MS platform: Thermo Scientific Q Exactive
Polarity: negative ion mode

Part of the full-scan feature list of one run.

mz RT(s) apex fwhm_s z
227.201 733 8.6e4 83 -
331.181 733 8.5e4 7 -
412.112 733 8.2e4 7 -
395.104 733 7.9e4 11 -
121.041 733 7.6e4 13 -
181.054 733 7.1e4 44 -
116.034 733 6.6e4 19 -
71.032 733 4.1e4 17 -
151.059 734 2.5e5 18 -
232.076 734 2.3e5 19 -
564.224 734 2.0e5 27 -
229.066 734 1.9e5 21 -
86.051 734 1.9e5 21 -
222.945 734 1.6e5 10 -
261.092 734 1.4e5 18 -
232.013 734 1.0e5 11 -
120.987 734 7.8e4 4 -
103.031 734 6.9e4 13 -
166.996 735 3.9e5 18 -
105.003 735 3.4e5 18 -
148.996 735 2.6e5 18 -
105.072 735 2.5e5 8 -
453.162 735 1.3e5 28 -
247.947 735 1.2e5 37 -
378.909 735 1.1e5 24 -
89.991 735 7.6e4 10 -
343.074 735 7.0e4 18 -
114.056 735 6.1e4 20 -
261.083 735 5.9e4 14 -
219.945 735 4.7e4 27 -
141.071 735 4.1e4 17 -
183.060 737 2.7e5 26 -
108.029 737 7.9e4 20 -
316.121 737 4.7e4 14 -
165.019 738 2.9e5 8 -
152.046 738 1.6e5 25 -
214.833 738 1.5e5 29 -
243.081 738 1.3e5 30 -
317.117 738 1.0e5 14 -
136.863 738 6.9e4 11 -
305.023 738 6.4e4 18 -
196.025 738 5.3e4 27 -
258.073 738 4.6e4 13 -
160.089 738 4.5e4 16 -
380.146 738 4.5e4 10 -
225.015 738 4.4e4 7 -
137.986 738 4.2e4 20 -
212.068 740 2.7e5 26 -
377.138 740 1.6e5 27 -
158.939 740 1.3e5 13 -
201.071 740 1.0e5 32 -
168.041 740 1.0e5 26 -
134.036 740 9.9e4 29 -
233.154 740 8.1e4 149 -
139.043 740 3.9e4 8 -
127.040 740 3.9e4 144 -
183.004 740 3.8e4 139 -
227.086 741 4.4e5 44 -
143.023 741 3.0e5 21 -
137.027 741 8.8e4 18 -
322.144 741 8.4e4 11 -
166.026 741 6.6e4 11 -
373.125 741 4.9e4 18 -
116.035 741 4.3e4 34 -
166.051 741 4.3e4 17 -
265.002 741 4.2e4 26 -
159.066 741 4.1e4 100 -
244.113 742 3.7e5 20 -
134.865 742 1.4e5 39 -
262.123 742 1.3e5 10 -
331.097 742 8.0e4 8 -
145.030 742 6.9e4 20 -
248.973 742 6.8e4 141 -
400.155 742 4.4e4 10 -
147.039 742 4.3e4 53 -
226.083 742 4.0e4 23 -
115.076 744 1.8e5 75 -
197.039 744 1.5e5 21 -
289.050 744 1.3e5 11 -
112.985 744 1.1e5 142 -
298.099 744 9.3e4 10 -
136.863 744 6.7e4 11 -
157.050 744 5.2e4 27 -
288.053 744 4.2e4 10 -
135.045 745 2.2e5 221 -
245.043 745 9.0e4 10 -
74.015 745 6.7e4 32 -
392.141 745 6.7e4 9 -
346.115 745 4.7e4 10 -
116.972 747 1.5e5 53 -
285.001 747 1.5e5 16 -
377.130 747 6.2e4 9 -
118.969 747 4.6e4 50 -
135.971 748 1.7e5 97 -
234.048 748 1.6e5 22 -
368.096 748 4.9e4 10 -
173.082 748 4.8e4 13 -
165.050 750 5.6e4 62 -
326.049 750 4.5e4 19 -
221.104 750 4.3e4 42 -
221.034 750 4.3e4 13 -
192.958 751 5.6e4 61 -
236.045 751 4.9e4 22 -
186.103 753 2.5e5 66 -
219.037 753 1.0e5 20 -
233.053 754 4.9e4 20 -
261.067 755 2.8e5 22 -
95.980 755 7.4e4 91 -
155.874 755 4.2e4 46 -
96.009 755 4.1e4 138 -
246.056 757 1.2e5 19 -
119.947 764 7.2e4 44 -
359.125 770 3.3e5 15 1
381.107 770 5.3e4 15 -
97.041 773 9.0e4 10 -
200.029 773 7.7e4 9 -
301.135 773 6.8e4 9 -
197.054 775 1.1e5 10 -
210.931 776 6.8e4 81 -
78.919 778 4.0e4 84 -
77.015 779 1.7e5 18 -
145.014 779 1.2e5 21 -
173.957 779 6.3e4 28 -
101.981 781 4.6e4 37 -
357.109 782 1.6e5 9 1
240.964 782 4.8e4 38 -
181.009 783 1.5e5 40 -
90.971 785 1.5e5 38 -
141.070 785 9.8e4 28 -
246.981 785 9.3e4 40 -
115.004 785 8.6e4 7 -
126.950 785 4.0e4 122 -
381.009 786 8.8e4 16 -
322.967 786 6.0e4 31 -
236.992 786 5.9e4 51 -
365.032 786 4.1e4 16 -
99.006 788 3.2e5 87 -
256.995 788 2.2e5 19 -
299.006 788 2.0e5 21 -
143.991 788 1.4e5 41 -
223.020 788 1.4e5 58 -
204.970 788 1.1e5 40 -
338.998 788 7.0e4 19 -
280.957 788 4.8e4 31 -
80.917 788 4.8e4 77 -
116.035 788 4.0e4 7 -
132.982 789 3.0e5 88 -
232.979 789 1.3e5 75 -
283.028 789 1.2e5 19 -
174.954 789 4.9e4 74 -
374.992 789 4.8e4 16 -
313.931 791 1.7e5 65 -
234.976 791 7.0e4 77 -
122.025 791 4.2e4 32 -
77.015 792 1.9e5 6 -
358.043 792 1.1e5 27 -
140.963 792 9.5e4 25 -
298.022 792 8.8e4 27 -
342.065 792 5.0e4 30 -
186.052 792 4.0e4 10 -
245.997 792 4.0e4 6 -
145.050 794 2.9e5 13 -
118.010 794 2.6e5 7 -
222.036 794 1.1e5 27 -
88.040 794 9.3e4 10 -
282.057 794 8.6e4 29 -
202.033 794 5.9e4 26 -
237.950 794 4.8e4 53 -
201.071 795 1.6e5 22 -
158.043 795 1.1e5 26 -
356.171 795 6.8e4 41 -
216.019 797 2.2e5 26 -
341.094 797 1.1e5 20 -
123.858 797 6.1e4 43 -
293.028 797 5.1e4 24 -
416.096 797 4.9e4 17 -
178.006 797 4.9e4 26 -
303.055 797 4.1e4 23 -
276.040 798 3.2e5 24 1
275.056 798 1.8e5 20 -
176.009 798 1.6e5 20 -
400.131 798 1.3e5 14 -
281.073 798 1.3e5 21 -
394.114 798 1.3e5 13 -
398.123 798 1.2e5 21 -
260.062 798 1.1e5 24 -
247.990 798 1.1e5 39 -
221.030 798 9.3e4 39 -
417.080 798 8.2e4 23 -
145.062 798 7.1e4 23 -
131.071 798 5.8e4 141 -
535.154 798 5.6e4 13 -
357.059 798 5.2e4 23 -
196.061 798 4.8e4 27 -
122.024 798 4.3e4 6 -
287.103 798 4.3e4 9 -
425.123 798 4.2e4 23 -
460.139 798 4.1e4 16 -
422.113 798 4.1e4 16 -
275.065 798 4.0e4 20 -
